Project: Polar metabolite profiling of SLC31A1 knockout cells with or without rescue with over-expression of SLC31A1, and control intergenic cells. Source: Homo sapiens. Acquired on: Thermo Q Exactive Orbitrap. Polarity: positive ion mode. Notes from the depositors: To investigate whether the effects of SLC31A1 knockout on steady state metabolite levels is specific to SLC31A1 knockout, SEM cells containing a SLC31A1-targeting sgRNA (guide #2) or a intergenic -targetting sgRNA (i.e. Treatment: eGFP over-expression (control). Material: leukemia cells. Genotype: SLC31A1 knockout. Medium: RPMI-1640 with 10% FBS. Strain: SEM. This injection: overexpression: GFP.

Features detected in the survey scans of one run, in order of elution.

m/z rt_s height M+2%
522.299 123 9.1e5 -
603.281 123 8.0e5 -
216.196 123 7.6e5 -
499.224 123 6.3e5 -
200.164 123 5.1e5 -
343.295 125 2.1e6 -
358.183 125 1.9e6 -
140.107 125 1.8e6 -
274.214 125 1.3e6 -
485.206 125 1.1e6 -
401.175 125 1.1e6 -
198.185 125 1.0e6 -
328.159 125 9.8e5 -
181.170 125 8.7e5 -
306.177 125 8.1e5 -
804.610 125 7.7e5 -
184.133 125 6.0e5 -
158.081 126 2.6e6 -
299.132 126 1.8e6 -
337.136 126 1.7e6 -
158.117 126 1.4e6 -
385.158 126 1.4e6 -
257.135 126 1.3e6 -
510.299 126 1.1e6 -
326.157 126 9.4e5 -
412.191 126 7.7e5 -
142.122 126 4.5e5 -
170.056 128 2.7e6 -
236.047 128 2.5e6 -
71.060 128 2.2e6 -
559.256 128 2.2e6 -
115.050 128 2.1e6 -
158.092 128 2.0e6 -
262.151 128 1.9e6 -
115.086 128 1.8e6 -
485.223 128 1.6e6 -
74.060 128 1.6e6 -
230.175 128 1.6e6 -
439.180 128 1.5e6 -
453.195 128 1.3e6 -
802.595 128 1.2e6 -
409.169 128 1.2e6 -
430.216 128 1.1e6 -
140.045 128 1.1e6 -
207.124 128 1.1e6 -
571.256 128 1.1e6 -
419.200 128 1.0e6 -
589.281 128 9.7e5 -
327.201 128 9.3e5 -
127.086 128 9.2e5 -
87.092 128 8.4e5 -
183.088 128 8.1e5 -
557.255 128 8.0e5 -
537.274 128 6.8e5 -
151.073 128 6.5e5 -
156.102 128 6.4e5 -
543.239 128 5.6e5 -
326.120 128 5.5e5 -
224.078 130 2.7e6 -
273.130 130 2.7e6 -
156.077 130 2.6e6 -
527.230 130 2.6e6 -
110.071 130 2.5e6 -
151.098 130 2.5e6 -
154.097 130 2.4e6 -
441.195 130 2.4e6 -
505.248 130 2.3e6 -
212.164 130 2.3e6 -
427.096 130 2.1e6 -
431.199 130 2.1e6 -
136.087 130 2.0e6 -
461.222 130 1.9e6 -
146.092 130 1.9e6 -
155.118 130 1.9e6 -
126.102 130 1.9e6 -
166.097 130 1.8e6 -
155.093 130 1.7e6 -
117.066 130 1.6e6 -
230.124 130 1.6e6 -
224.028 130 1.5e6 -
270.131 130 1.5e6 -
179.092 130 1.4e6 -
503.232 130 1.4e6 -
165.113 130 1.4e6 -
455.197 130 1.4e6 -
631.288 130 1.4e6 -
102.066 130 1.4e6 -
643.289 130 1.3e6 -
296.110 130 1.3e6 -
152.082 130 1.3e6 -
144.077 130 1.2e6 -
387.139 130 1.2e6 -
156.138 130 1.2e6 -
282.131 130 1.2e6 -
545.256 130 1.1e6 -
139.098 130 1.1e6 -
161.092 130 1.1e6 -
314.157 130 1.0e6 -
557.239 130 1.0e6 -
193.108 130 1.0e6 -
228.109 130 1.0e6 -
346.183 130 1.0e6 -
577.280 130 9.6e5 -
217.093 130 9.2e5 -
242.088 130 8.6e5 -
198.149 130 8.2e5 -
138.066 130 8.0e5 -
459.171 130 7.3e5 -
525.229 130 6.0e5 -
357.149 131 2.5e6 -
429.195 131 2.2e6 -
335.167 131 2.0e6 -
212.100 131 1.7e6 -
290.196 131 1.5e6 -
343.146 131 1.5e6 -
427.179 131 1.4e6 -
397.169 131 1.4e6 -
599.262 131 1.3e6 -
301.125 131 1.2e6 -
229.093 131 1.0e6 -
377.189 131 1.0e6 -
587.263 131 9.3e5 -
365.009 131 8.9e5 -
187.144 131 8.1e5 -
375.174 131 6.6e5 -
180.102 131 6.4e5 -
128.107 131 5.5e5 -
174.149 133 1.1e6 -
284.133 133 1.0e6 -
369.351 133 7.6e5 -
513.212 133 7.6e5 -
123.040 133 5.3e5 -
87.511 133 4.3e5 -
429.182 134 7.5e5 -
194.085 134 4.7e5 -
533.254 134 4.4e5 -
167.106 134 4.2e5 -
81.394 134 3.9e5 -
757.556 134 3.9e5 -
820.619 134 3.4e5 -
196.097 136 1.4e6 -
177.112 136 1.1e6 -
133.086 136 9.5e5 -
246.206 136 7.1e5 -
139.123 136 5.5e5 -
501.229 136 5.3e5 -
154.122 136 5.1e5 -
87.735 136 5.0e5 -
797.587 136 4.9e5 -
312.010 136 4.8e5 -
355.134 136 4.5e5 -
648.628 136 3.4e5 -
816.702 136 3.1e5 -
212.149 138 2.1e6 -
146.165 138 5.7e5 -
770.604 138 4.6e5 -
725.558 138 4.2e5 -
313.967 138 3.7e5 -
314.181 138 2.9e5 -
195.113 138 2.8e5 -
184.060 139 1.5e6 -
217.104 139 9.2e5 -
240.180 139 8.7e5 -
380.225 139 4.3e5 -
125.107 139 3.3e5 -
749.586 139 3.1e5 -
260.185 141 1.1e6 -
538.520 141 3.3e5 -
716.522 141 2.6e5 -
233.915 142 3.4e5 -
153.102 142 3.4e5 -
103.086 144 1.1e6 -
278.182 144 5.5e5 -
173.128 144 5.4e5 -
171.074 146 1.0e6 -
555.236 146 5.8e5 -
775.567 146 4.3e5 -
702.540 146 3.2e5 -
567.236 146 2.9e5 -
271.080 146 2.8e5 -
274.134 146 2.4e5 -
194.150 146 2.2e5 -
680.480 146 2.1e5 -
90.066 146 1.9e5 -
255.106 147 1.5e6 -
103.050 147 4.7e5 -
151.073 147 3.2e5 -
235.913 147 3.0e5 -
73.040 147 2.5e5 -
290.094 147 2.4e5 -
604.603 147 2.2e5 -
102.066 149 1.5e6 -
117.066 149 1.3e6 -
174.112 149 6.4e5 -
97.040 149 6.1e5 -
149.092 149 5.5e5 -
124.076 149 5.5e5 -
777.586 149 5.2e5 -
273.117 149 4.5e5 -
522.516 149 3.4e5 -
154.050 149 2.3e5 -
519.496 149 2.2e5 -
183.099 149 2.0e5 -
181.026 150 1.4e6 -
280.038 150 7.4e5 -
774.564 150 6.3e5 -
167.081 150 5.2e5 -
222.052 150 4.6e5 -
803.598 150 4.6e5 -
168.065 150 2.4e5 -
664.456 150 2.2e5 -
483.203 152 1.0e6 -
266.182 152 5.8e5 -
172.097 152 5.5e5 -
198.052 152 5.3e5 -
548.540 152 3.7e5 -
271.101 152 2.4e5 -
259.080 154 1.2e6 -
216.124 154 2.2e5 -
244.103 154 2.1e5 -
183.113 154 2.0e5 -
143.093 155 4.7e5 -
128.045 155 4.0e5 -
229.091 155 2.0e5 -
138.091 157 8.5e5 -
158.069 157 2.9e5 -
257.064 157 2.7e5 -
112.056 157 2.6e5 -
151.087 157 2.1e5 -
332.331 157 1.7e5 -
219.109 158 2.0e6 -
242.107 158 4.4e5 -
110.060 158 4.2e5 -
522.521 158 3.8e5 -
112.112 158 3.7e5 -
205.093 158 3.4e5 -
107.070 158 2.8e5 -
196.154 158 2.8e5 -
89.060 160 2.0e6 -
130.086 160 1.9e6 -
345.163 160 1.9e6 -
397.155 160 1.6e6 -
208.016 160 1.2e6 -
144.077 160 1.0e6 -
173.078 160 9.4e5 -
350.214 160 9.1e5 -
175.082 160 7.9e5 -
343.113 160 7.5e5 -
127.050 160 7.4e5 -
116.016 160 6.8e5 -
805.615 160 4.0e5 -
415.145 160 3.7e5 -
202.144 160 3.5e5 -
212.078 160 2.8e5 -
258.130 160 2.8e5 -
304.300 160 2.7e5 -
818.593 160 2.4e5 -
299.952 160 2.2e5 -
107.060 160 2.2e5 -
119.090 160 2.0e5 -
115.050 162 1.6e6 -
630.618 162 7.6e5 -
145.072 162 7.3e5 -
186.098 162 7.3e5 -
200.078 162 4.9e5 -
331.113 162 4.1e5 -
536.504 162 3.8e5 -
155.106 162 3.5e5 -
159.082 162 2.2e5 -
87.092 163 1.9e6 -
128.118 163 1.8e6 -
153.113 163 1.6e6 -
325.123 163 5.1e5 -
253.191 163 4.1e5 -
632.633 163 2.4e5 -
279.159 163 2.3e5 -
646.613 163 2.1e5 -
165.048 165 3.7e5 -
210.013 166 4.0e5 -
147.113 166 1.8e5 -
158.056 168 1.0e6 -
157.170 168 8.5e5 -
169.097 168 5.5e5 -
518.493 168 5.2e5 -
534.488 168 4.7e5 -
173.082 168 3.0e5 -
481.188 168 1.9e5 -
298.097 170 2.0e6 -
111.055 170 1.9e6 -
131.081 170 1.3e6 -
159.088 170 1.0e6 -
109.076 170 5.5e5 -
523.210 170 5.1e5 -
140.034 170 4.3e5 -
342.021 170 3.4e5 -
568.992 170 3.3e5 -
437.047 170 3.3e5 -
182.129 170 2.6e5 -
449.222 170 2.3e5 -
192.077 170 2.2e5 -
208.154 170 1.9e5 -
120.056 170 1.9e5 -
261.130 171 1.6e6 -
293.157 171 1.5e6 -
471.204 171 1.3e6 -
291.141 171 1.0e6 -
169.061 171 7.1e5 -
155.054 171 6.6e5 -
294.054 171 5.5e5 -
197.064 171 4.3e5 -
297.128 171 2.4e5 -
96.044 173 2.2e6 -
146.117 173 3.8e5 -
136.100 173 2.6e5 -
818.591 173 2.5e5 -
415.211 173 1.7e5 -
110.071 174 2.5e6 -
154.097 174 2.1e6 -
155.092 174 1.8e6 -
125.082 174 1.7e6 -
128.082 174 1.6e6 -
115.087 174 1.5e6 -
169.108 174 1.5e6 -
116.082 174 1.4e6 -
156.077 174 1.3e6 -
87.092 174 1.3e6 -
181.108 174 1.2e6 -
130.097 174 1.2e6 -
117.066 174 1.2e6 -
142.097 174 1.2e6 -
145.097 174 1.2e6 -
168.113 174 1.1e6 -
197.103 174 1.1e6 -
87.055 174 1.0e6 -
158.092 174 1.0e6 -
89.071 174 1.0e6 -
141.077 174 9.7e5 -
144.113 174 9.4e5 -
99.092 174 9.3e5 -
209.103 174 8.2e5 -
129.102 174 7.7e5 -
172.108 174 7.4e5 -
183.088 174 7.4e5 -
171.087 174 7.3e5 -
182.092 174 7.2e5 -
211.119 174 7.1e5 -
184.108 174 7.0e5 -
168.077 174 7.0e5 -
129.066 174 6.9e5 -
183.124 174 6.8e5 -
153.077 174 6.8e5 -
164.082 174 6.0e5 -
156.113 174 5.9e5 -
142.061 174 5.7e5 -
195.088 174 5.4e5 -
117.102 174 5.3e5 -
196.108 174 5.2e5 -
100.050 174 5.0e5 -
178.097 174 5.0e5 -
172.071 174 4.9e5 -
130.061 174 4.8e5 -
114.103 174 4.8e5 -
223.119 174 4.7e5 -
222.135 174 4.4e5 -
221.103 174 4.2e5 -
250.129 174 3.9e5 -
238.130 174 3.9e5 -
233.114 174 3.8e5 -
141.102 174 3.7e5 -
235.119 174 3.2e5 -
123.091 174 2.7e5 -
74.079 174 2.5e5 -
219.124 174 2.5e5 -
231.135 174 2.3e5 -
244.119 174 2.3e5 -
131.118 174 2.2e5 -
103.087 176 1.9e6 -
137.071 178 1.8e6 -
157.061 178 8.6e5 -
217.093 178 5.7e5 -
395.140 178 4.1e5 -
115.095 178 3.4e5 -
102.091 178 3.1e5 -
239.075 178 3.0e5 -
514.931 178 2.7e5 -
189.123 178 2.6e5 -
663.454 178 2.5e5 -
140.107 178 2.3e5 -
541.236 178 2.1e5 -
370.331 178 2.0e5 -
313.123 179 2.7e6 -
104.107 179 2.4e6 -
313.136 179 2.4e6 -
431.037 179 2.1e6 -
268.960 179 1.7e6 -
259.115 179 1.4e6 -
204.159 179 1.3e6 -
186.149 179 1.1e6 -
385.169 179 8.6e5 -
324.084 179 7.0e5 -
